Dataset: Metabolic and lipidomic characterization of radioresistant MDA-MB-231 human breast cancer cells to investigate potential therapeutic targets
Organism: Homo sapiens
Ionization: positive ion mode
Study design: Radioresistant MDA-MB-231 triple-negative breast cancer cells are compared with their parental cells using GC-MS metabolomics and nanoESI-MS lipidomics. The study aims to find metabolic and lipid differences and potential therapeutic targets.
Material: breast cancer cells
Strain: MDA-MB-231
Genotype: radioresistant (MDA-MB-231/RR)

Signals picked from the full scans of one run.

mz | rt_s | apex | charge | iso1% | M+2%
532.2 | 74 | 4.2e4 | - | - | -
820.0 | 74 | 3.9e4 | - | - | -
1010.7 | 75 | 7.9e4 | - | - | -
789.2 | 75 | 4.1e4 | - | - | -
786.8 | 75 | 1.2e5 | - | - | -
819.0 | 75 | 5.0e4 | - | - | -
1011.9 | 75 | 9.3e4 | - | - | -
786.1 | 75 | 6.0e4 | - | - | -
803.3 | 76 | 7.4e4 | - | - | -
789.0 | 76 | 5.3e4 | - | - | -
594.5 | 76 | 3.6e4 | - | - | -
563.1 | 76 | 4.3e4 | - | - | -
787.1 | 76 | 9.6e4 | - | - | -
732.7 | 76 | 5.8e4 | - | - | -
1009.3 | 76 | 4.2e4 | - | - | -
594.8 | 76 | 4.0e4 | - | - | -
1009.2 | 76 | 3.7e4 | - | - | -
800.6 | 77 | 7.1e4 | - | - | -
818.7 | 77 | 5.4e4 | - | - | -
507.6 | 77 | 6.6e4 | - | - | -
801.1 | 77 | 7.2e4 | - | - | -
1012.9 | 77 | 4.5e4 | - | - | -
758.7 | 77 | 3.7e4 | - | - | -
819.1 | 77 | 5.8e4 | - | - | -
1011.4 | 77 | 1.3e5 | - | - | -
758.6 | 77 | 5.1e4 | - | - | -
784.8 | 77 | 4.0e4 | - | - | -
532.3 | 78 | 3.9e4 | 1 | 41 | -
761.6 | 78 | 6.7e4 | - | - | -
819.1 | 78 | 5.5e4 | - | - | -
720.5 | 78 | 4.4e4 | - | - | -
804.3 | 78 | 5.2e4 | - | - | -
761.7 | 78 | 6.0e4 | - | - | -
1011.3 | 78 | 1.2e5 | - | - | -
1013.8 | 79 | 4.3e4 | 1 | 55 | -
786.0 | 79 | 5.5e4 | - | - | -
594.1 | 79 | 3.9e4 | - | - | -
784.6 | 79 | 3.8e4 | - | - | -
787.8 | 79 | 8.9e4 | - | - | -
800.7 | 79 | 7.5e4 | - | - | -
802.4 | 79 | 8.0e4 | - | - | -
1013.1 | 79 | 6.2e4 | - | - | -
732.5 | 79 | 5.5e4 | - | - | -
786.2 | 79 | 6.6e4 | - | - | -
1012.6 | 80 | 8.1e4 | - | - | -
782.6 | 80 | 4.0e4 | - | - | -
801.2 | 80 | 7.2e4 | - | - | -
803.2 | 80 | 9.9e4 | 1 | 65 | -
786.6 | 80 | 1.2e5 | - | - | -
758.9 | 80 | 3.9e4 | - | - | -
1010.8 | 81 | 1.0e5 | - | - | -
803.0 | 81 | 1.1e5 | - | - | -
786.0 | 81 | 4.2e4 | - | - | -
762.5 | 81 | 3.5e4 | - | - | -
732.5 | 81 | 5.0e4 | 1 | 72 | -
506.6 | 81 | 1.5e5 | 1 | 29 | -
787.2 | 81 | 1.2e5 | - | - | -
578.6 | 81 | 3.8e4 | - | - | -
816.8 | 81 | 3.6e4 | - | - | -
768.5 | 81 | 3.6e4 | - | - | -
760.5 | 81 | 1.2e5 | - | - | -
609.1 | 82 | 3.9e4 | - | - | -
734.4 | 82 | 3.5e4 | - | - | -
507.6 | 82 | 6.5e4 | - | - | -
578.8 | 82 | 3.9e4 | - | - | -
610.2 | 82 | 3.5e4 | - | - | -
734.5 | 82 | 3.9e4 | - | - | -
594.8 | 82 | 4.1e4 | - | - | -
720.2 | 82 | 3.9e4 | - | - | -
804.8 | 82 | 3.8e4 | - | - | -
703.5 | 82 | 3.7e4 | - | - | -
788.3 | 82 | 7.0e4 | - | - | -
802.2 | 82 | 5.9e4 | - | - | -
800.8 | 82 | 7.6e4 | - | - | -
761.6 | 82 | 6.3e4 | - | - | -
787.9 | 82 | 9.4e4 | - | - | -
788.6 | 82 | 6.3e4 | 1 | 61 | -
732.5 | 82 | 5.0e4 | - | - | -
804.9 | 82 | 3.9e4 | - | - | -
1009.4 | 83 | 4.3e4 | - | - | -
803.0 | 83 | 1.0e5 | - | - | -
786.0 | 83 | 4.9e4 | - | - | -
532.2 | 83 | 4.4e4 | 1 | 37 | -
1012.6 | 83 | 8.7e4 | 1 | 66 | -
507.6 | 83 | 6.1e4 | 1 | 52 | -
761.2 | 83 | 5.8e4 | 1 | 54 | -
816.9 | 83 | 3.6e4 | - | - | -
720.4 | 83 | 4.6e4 | 1 | 63 | -
787.0 | 83 | 1.1e5 | - | - | -
746.5 | 83 | 3.5e4 | - | - | -
1011.4 | 84 | 1.3e5 | - | - | -
786.8 | 84 | 1.2e5 | - | - | -
610.8 | 84 | 4.1e4 | - | - | -
758.1 | 84 | 3.6e4 | - | - | -
720.4 | 84 | 4.7e4 | 1 | 61 | -
768.4 | 84 | 3.6e4 | - | - | -
762.1 | 84 | 3.9e4 | - | - | -
761.6 | 84 | 6.9e4 | - | - | -
1010.6 | 84 | 6.0e4 | - | - | -
819.0 | 84 | 4.9e4 | 1 | 79 | -
594.8 | 84 | 3.8e4 | - | - | -
732.5 | 84 | 6.2e4 | - | - | -
761.7 | 84 | 5.0e4 | - | - | -
802.9 | 85 | 1.1e5 | - | - | -
758.6 | 85 | 4.2e4 | - | - | -
819.5 | 85 | 4.5e4 | - | - | -
787.1 | 85 | 1.1e5 | - | - | -
1013.0 | 85 | 5.1e4 | - | - | -
760.0 | 85 | 4.2e4 | - | - | -
608.8 | 85 | 3.8e4 | - | - | -
563.1 | 85 | 3.8e4 | - | - | -
819.5 | 85 | 4.3e4 | - | - | -
896.0 | 85 | 3.5e4 | - | - | -
1012.3 | 86 | 1.0e5 | - | - | -
802.2 | 86 | 5.9e4 | - | - | -
787.9 | 86 | 8.7e4 | - | - | -
788.3 | 86 | 6.4e4 | - | - | -
507.8 | 86 | 5.9e4 | - | - | -
818.4 | 86 | 3.8e4 | - | - | -
1011.9 | 86 | 7.7e4 | - | - | -
507.6 | 86 | 7.0e4 | - | - | -
595.0 | 86 | 3.9e4 | - | - | -
784.5 | 86 | 3.7e4 | - | - | -
789.0 | 86 | 4.8e4 | - | - | -
1009.3 | 86 | 3.5e4 | - | - | -
801.1 | 86 | 7.4e4 | - | - | -
802.6 | 87 | 9.1e4 | - | - | -
761.2 | 87 | 5.0e4 | - | - | -
1009.4 | 87 | 4.2e4 | - | - | -
758.8 | 87 | 4.1e4 | - | - | -
785.7 | 87 | 4.1e4 | - | - | -
800.1 | 87 | 4.5e4 | - | - | -
818.8 | 87 | 4.9e4 | - | - | -
1014.2 | 87 | 3.5e4 | - | - | -
1010.3 | 87 | 4.3e4 | - | - | -
760.6 | 87 | 1.2e5 | - | - | -
802.9 | 87 | 1.1e5 | - | - | -
1010.6 | 87 | 5.3e4 | - | - | -
789.2 | 87 | 4.9e4 | - | - | -
578.7 | 87 | 3.9e4 | - | - | -
804.9 | 87 | 3.5e4 | - | - | -
784.8 | 88 | 4.8e4 | - | - | -
787.3 | 88 | 9.8e4 | - | - | -
804.4 | 88 | 4.7e4 | - | - | -
563.1 | 88 | 3.5e4 | - | - | -
720.4 | 88 | 4.6e4 | 1 | 51 | -
785.9 | 88 | 3.8e4 | - | - | -
820.2 | 88 | 3.5e4 | - | - | -
507.6 | 88 | 6.0e4 | - | - | -
800.2 | 88 | 3.9e4 | - | - | -
786.6 | 89 | 1.1e5 | - | - | -
803.3 | 89 | 9.9e4 | - | - | -
761.1 | 89 | 5.5e4 | - | - | -
1009.4 | 89 | 3.9e4 | - | - | -
732.7 | 89 | 5.5e4 | - | - | -
746.5 | 89 | 3.8e4 | - | - | -
788.9 | 89 | 5.4e4 | 1 | 55 | -
758.4 | 89 | 4.5e4 | - | - | -
803.6 | 89 | 4.6e4 | - | - | -
610.9 | 89 | 3.6e4 | - | - | -
592.9 | 89 | 3.5e4 | - | - | -
762.5 | 89 | 3.5e4 | 1 | 54 | -
803.2 | 89 | 8.6e4 | - | - | -
594.9 | 89 | 4.2e4 | - | - | -
1013.5 | 89 | 5.2e4 | - | - | -
818.8 | 90 | 5.4e4 | - | - | -
801.2 | 90 | 7.6e4 | - | - | -
507.7 | 90 | 4.3e4 | - | - | -
1013.4 | 90 | 5.5e4 | - | - | -
804.1 | 90 | 7.4e4 | - | - | -
785.6 | 90 | 3.7e4 | - | - | -
786.1 | 90 | 6.5e4 | - | - | -
801.4 | 90 | 6.1e4 | - | - | -
802.5 | 91 | 6.7e4 | - | - | -
720.4 | 91 | 4.8e4 | - | - | -
800.6 | 91 | 6.6e4 | - | - | -
758.8 | 91 | 3.6e4 | - | - | -
507.6 | 91 | 5.5e4 | 1 | 36 | -
758.6 | 91 | 4.8e4 | - | - | -
1010.3 | 91 | 4.4e4 | - | - | -
1013.7 | 91 | 3.9e4 | - | - | -
563.2 | 91 | 3.5e4 | - | - | -
732.5 | 92 | 6.3e4 | - | - | -
532.1 | 92 | 4.3e4 | 1 | 33 | -
800.2 | 92 | 4.7e4 | - | - | -
720.6 | 92 | 3.8e4 | - | - | -
789.2 | 92 | 3.7e4 | - | - | -
816.9 | 92 | 3.5e4 | - | - | -
818.6 | 92 | 3.9e4 | - | - | -
787.9 | 92 | 7.8e4 | - | - | -
784.7 | 92 | 3.5e4 | - | - | -
760.5 | 93 | 1.2e5 | - | - | -
787.9 | 93 | 8.1e4 | - | - | -
761.2 | 93 | 5.1e4 | - | - | -
784.7 | 93 | 3.6e4 | - | - | -
508.7 | 93 | 3.6e4 | - | - | -
800.7 | 93 | 7.1e4 | - | - | -
732.5 | 93 | 7.0e4 | 1 | 42 | -
1009.2 | 93 | 3.7e4 | - | - | -
507.6 | 93 | 6.4e4 | 1 | 34 | 28
761.8 | 93 | 5.7e4 | - | - | -
720.4 | 93 | 5.1e4 | - | - | -
1010.7 | 94 | 7.3e4 | - | - | -
610.9 | 94 | 3.8e4 | - | - | -
1011.8 | 94 | 1.2e5 | - | - | -
819.0 | 94 | 5.0e4 | - | - | -
1011.4 | 94 | 1.4e5 | - | - | -
803.0 | 94 | 9.0e4 | - | - | -
592.8 | 94 | 3.8e4 | - | - | -
768.4 | 94 | 3.5e4 | 1 | 65 | -
1009.3 | 94 | 3.9e4 | - | - | -
803.7 | 94 | 6.7e4 | - | - | -
801.9 | 94 | 6.0e4 | - | - | -
788.5 | 94 | 6.6e4 | - | - | -
1010.4 | 94 | 4.3e4 | - | - | -
819.9 | 94 | 4.1e4 | - | - | -
786.3 | 94 | 8.2e4 | - | - | -
1013.2 | 94 | 6.3e4 | 1 | 38 | -
759.0 | 95 | 4.2e4 | 1 | 64 | -
800.3 | 95 | 4.1e4 | - | - | -
817.0 | 95 | 3.7e4 | - | - | -
785.7 | 95 | 3.8e4 | - | - | -
801.6 | 95 | 5.3e4 | - | - | -
802.6 | 95 | 9.1e4 | - | - | -
507.6 | 95 | 6.2e4 | - | - | -
760.6 | 95 | 1.2e5 | - | - | -
801.0 | 96 | 8.6e4 | - | - | -
1012.9 | 96 | 6.2e4 | 1 | 58 | -
758.8 | 96 | 3.9e4 | - | - | -
802.6 | 96 | 6.9e4 | - | - | -
801.3 | 96 | 6.9e4 | 1 | 78 | -
820.2 | 96 | 3.5e4 | - | - | -
761.5 | 96 | 6.8e4 | - | - | -
800.2 | 96 | 4.7e4 | - | - | -
805.2 | 96 | 4.2e4 | - | - | -
803.2 | 96 | 9.4e4 | - | - | -
1012.5 | 96 | 8.3e4 | - | - | -
594.8 | 96 | 3.7e4 | - | - | -
758.6 | 96 | 4.3e4 | - | - | -
608.8 | 96 | 3.8e4 | - | - | -
786.3 | 96 | 8.8e4 | - | - | -
819.0 | 96 | 4.9e4 | - | - | -
760.0 | 96 | 3.8e4 | - | - | -
1010.9 | 97 | 7.5e4 | - | - | -
1009.4 | 97 | 4.5e4 | - | - | -
786.9 | 97 | 1.1e5 | - | - | -
785.9 | 97 | 4.2e4 | - | - | -
578.8 | 97 | 3.7e4 | 1 | 51 | -
506.6 | 97 | 1.6e5 | - | - | -
609.7 | 97 | 3.8e4 | - | - | -
782.5 | 97 | 3.5e4 | - | - | -
761.5 | 97 | 6.2e4 | - | - | -
785.1 | 97 | 3.7e4 | - | - | -
594.5 | 97 | 3.6e4 | - | - | -
1012.3 | 98 | 9.8e4 | 1 | 49 | 28
1010.4 | 98 | 4.7e4 | - | - | -
804.5 | 98 | 4.2e4 | - | - | -
819.0 | 99 | 4.9e4 | 1 | 71 | -
1012.1 | 99 | 1.1e5 | - | - | -
801.3 | 99 | 7.0e4 | - | - | -
789.3 | 100 | 4.5e4 | - | - | -
610.6 | 100 | 3.7e4 | - | - | -
760.5 | 100 | 1.1e5 | - | - | -
1011.1 | 100 | 9.9e4 | 1 | 97 | -
1013.3 | 100 | 5.5e4 | - | - | -
818.7 | 100 | 4.7e4 | - | - | -
1011.3 | 100 | 1.3e5 | - | - | -
507.6 | 100 | 7.3e4 | - | - | -
788.9 | 100 | 5.8e4 | 1 | 43 | -
594.8 | 100 | 4.1e4 | - | - | -
746.6 | 100 | 4.6e4 | - | - | -
1011.7 | 100 | 1.0e5 | - | - | -
758.5 | 100 | 4.5e4 | - | - | -
819.1 | 100 | 6.2e4 | - | - | -
761.5 | 100 | 5.8e4 | - | - | -
786.9 | 101 | 1.2e5 | - | - | -
720.4 | 101 | 5.4e4 | - | - | -
800.6 | 101 | 6.4e4 | - | - | -
1009.3 | 101 | 4.1e4 | - | - | -
609.1 | 101 | 3.5e4 | - | - | -
761.2 | 101 | 4.6e4 | - | - | -
786.2 | 101 | 7.0e4 | - | - | -
734.6 | 101 | 3.8e4 | 1 | 30 | -
789.7 | 101 | 3.6e4 | - | - | -
784.8 | 102 | 3.7e4 | - | - | -
787.7 | 102 | 8.5e4 | - | - | -
801.3 | 102 | 6.4e4 | - | - | -
1011.2 | 102 | 1.4e5 | - | - | -
758.3 | 102 | 3.6e4 | - | - | -
732.5 | 102 | 6.4e4 | - | - | -
788.8 | 102 | 5.0e4 | - | - | -
761.6 | 102 | 5.3e4 | - | - | -
506.6 | 102 | 1.4e5 | - | - | -
610.7 | 102 | 3.6e4 | - | - | -
801.0 | 103 | 7.9e4 | - | - | -
1012.1 | 103 | 8.8e4 | - | - | -
803.9 | 103 | 7.6e4 | - | - | -
1010.9 | 103 | 8.0e4 | - | - | -
594.9 | 103 | 3.8e4 | - | - | -
506.6 | 103 | 1.5e5 | - | - | -
563.2 | 103 | 4.1e4 | - | - | -
804.9 | 104 | 4.1e4 | - | - | -
594.6 | 104 | 3.8e4 | - | - | -
1011.5 | 104 | 1.3e5 | 1 | 71 | -
507.7 | 104 | 5.1e4 | - | - | -
802.7 | 104 | 8.2e4 | - | - | -
819.5 | 104 | 4.3e4 | - | - | -
733.5 | 104 | 3.7e4 | - | - | -
760.6 | 104 | 1.2e5 | - | - | -
800.8 | 104 | 6.0e4 | - | - | -
819.1 | 104 | 5.5e4 | - | - | -
758.6 | 105 | 3.9e4 | - | - | -
788.2 | 105 | 6.8e4 | - | - | -
1010.5 | 105 | 5.1e4 | - | - | -
761.5 | 105 | 6.4e4 | - | - | -
818.7 | 105 | 3.8e4 | - | - | -
609.1 | 105 | 3.5e4 | - | - | -
578.4 | 105 | 3.5e4 | - | - | -
803.0 | 105 | 1.0e5 | 1 | 49 | -
1011.7 | 105 | 1.0e5 | - | - | -
1013.4 | 105 | 6.5e4 | - | - | -
802.9 | 106 | 8.9e4 | 1 | 54 | -
734.5 | 106 | 3.6e4 | 1 | 64 | -
759.7 | 106 | 3.5e4 | - | - | -
787.9 | 106 | 7.5e4 | - | - | -
1009.5 | 106 | 4.6e4 | - | - | -
720.4 | 106 | 5.0e4 | - | - | -
1010.7 | 106 | 7.9e4 | - | - | -
762.2 | 106 | 4.2e4 | - | - | -
532.2 | 106 | 3.6e4 | - | - | -
788.5 | 107 | 6.4e4 | - | - | -
592.9 | 107 | 4.2e4 | - | - | -
746.5 | 107 | 3.7e4 | - | - | -
563.2 | 107 | 3.7e4 | - | - | -
787.0 | 107 | 1.2e5 | - | - | -
785.9 | 107 | 4.2e4 | - | - | -
804.0 | 107 | 5.5e4 | - | - | -
761.2 | 107 | 5.4e4 | 1 | 66 | -
758.5 | 107 | 4.1e4 | - | - | -
734.5 | 107 | 3.7e4 | - | - | -
786.8 | 108 | 1.1e5 | - | - | -
1012.5 | 108 | 8.6e4 | - | - | -
732.5 | 108 | 5.7e4 | - | - | -
818.9 | 108 | 4.9e4 | - | - | -
1013.9 | 108 | 4.3e4 | - | - | -
801.4 | 108 | 7.9e4 | - | - | -
733.5 | 108 | 3.9e4 | - | - | -
818.5 | 108 | 3.7e4 | - | - | -
720.6 | 108 | 4.4e4 | - | - | -
759.9 | 109 | 4.7e4 | - | - | -
610.9 | 109 | 3.5e4 | - | - | -
1010.2 | 109 | 4.0e4 | - | - | -
802.2 | 109 | 8.2e4 | - | - | -
786.1 | 109 | 7.2e4 | - | - | -
1013.2 | 109 | 4.5e4 | - | - | -
819.2 | 109 | 4.5e4 | 1 | 65 | -
800.6 | 109 | 6.3e4 | - | - | -
507.6 | 109 | 6.1e4 | - | - | -
734.6 | 109 | 3.8e4 | - | - | -
1013.1 | 110 | 5.8e4 | - | - | -
758.9 | 110 | 3.7e4 | - | - | -
760.6 | 110 | 1.3e5 | - | - | -
1012.5 | 110 | 9.1e4 | - | - | -
595.0 | 110 | 3.6e4 | 1 | 58 | -
758.8 | 110 | 4.6e4 | - | - | -
1013.3 | 111 | 5.7e4 | - | - | -
1009.4 | 111 | 3.6e4 | - | - | -
802.4 | 111 | 7.1e4 | - | - | -
761.5 | 111 | 6.4e4 | 1 | 66 | -
532.0 | 111 | 3.5e4 | - | - | -
818.9 | 111 | 6.0e4 | 1 | 59 | -
608.8 | 111 | 3.5e4 | - | - | -
800.6 | 111 | 6.9e4 | - | - | -
506.6 | 111 | 1.5e5 | - | - | -
788.0 | 111 | 7.7e4 | - | - | -
610.1 | 111 | 3.5e4 | - | - | -
1010.6 | 111 | 7.2e4 | - | - | -
1013.3 | 111 | 5.7e4 | - | - | -
532.2 | 111 | 4.2e4 | - | - | -
799.9 | 111 | 3.7e4 | - | - | -
1012.3 | 112 | 8.9e4 | - | - | -
732.5 | 112 | 6.3e4 | - | - | -
800.3 | 112 | 6.1e4 | - | - | -
532.2 | 113 | 3.6e4 | - | - | -
758.6 | 113 | 4.9e4 | - | - | -
1011.5 | 113 | 1.3e5 | - | - | -
786.2 | 113 | 6.6e4 | - | - | -
720.4 | 113 | 5.3e4 | - | - | -
1013.6 | 113 | 4.4e4 | - | - | -
761.5 | 114 | 6.7e4 | - | - | -
804.6 | 114 | 4.4e4 | - | - | -
787.7 | 114 | 9.1e4 | - | - | -
732.5 | 114 | 5.7e4 | - | - | -
720.6 | 114 | 3.5e4 | - | - | -
1011.6 | 115 | 1.1e5 | 1 | 89 | -
761.4 | 115 | 5.7e4 | - | - | -
803.2 | 115 | 1.0e5 | 1 | 60 | -
788.6 | 115 | 6.2e4 | - | - | -
775.1 | 116 | 3.5e4 | - | - | -
1011.1 | 116 | 1.1e5 | - | - | -
